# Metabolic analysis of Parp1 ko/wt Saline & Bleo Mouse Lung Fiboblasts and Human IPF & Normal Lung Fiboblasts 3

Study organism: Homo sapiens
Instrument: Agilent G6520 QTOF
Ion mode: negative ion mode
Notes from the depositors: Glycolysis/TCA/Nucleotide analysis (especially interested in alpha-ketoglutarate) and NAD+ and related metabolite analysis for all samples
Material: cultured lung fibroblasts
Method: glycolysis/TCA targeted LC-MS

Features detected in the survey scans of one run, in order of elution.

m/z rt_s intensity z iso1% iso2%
1176.234 1351 9.9e2 - - -
310.903 1351 8.8e2 - - -
241.216 1351 7.8e2 - - -
143.105 1357 6.8e2 - - -
173.076 1357 6.6e2 - - -
177.035 1357 6.2e2 - - -
121.030 1358 7.2e2 - - -
1063.017 1358 6.9e2 - - -
331.918 1358 5.7e2 - - -
195.903 1359 6.9e2 - - -
728.993 1359 5.6e2 - - -
709.939 1359 4.9e2 - - -
259.919 1360 7.1e2 - - -
196.905 1360 6.0e2 - - -
470.254 1360 5.8e2 - - -
581.952 1361 6.6e2 - - -
305.022 1361 5.2e2 - - -
339.021 1361 4.9e2 - - -
233.926 1362 1.0e3 - - -
195.031 1362 5.0e2 - - -
1080.008 1363 7.1e2 - - -
112.985 1364 7.0e2 - - -
263.053 1366 7.8e2 - - -
372.969 1366 4.9e2 - - -
287.911 1367 7.0e2 - - -
337.895 1371 6.1e2 - - -
259.020 1371 6.0e2 - - -
274.051 1371 5.4e2 - - -
364.890 1372 7.9e2 - - -
909.055 1372 6.5e2 - - -
192.957 1372 5.9e2 - - -
257.814 1372 5.3e2 - - -
193.052 1373 9.8e2 - - -
325.018 1373 7.4e2 - - -
259.923 1373 6.2e2 - - -
195.904 1374 7.9e2 - - -
314.906 1374 7.6e2 - - -
197.807 1374 6.4e2 - - -
212.928 1374 5.5e2 - - -
329.922 1374 5.0e2 - - -
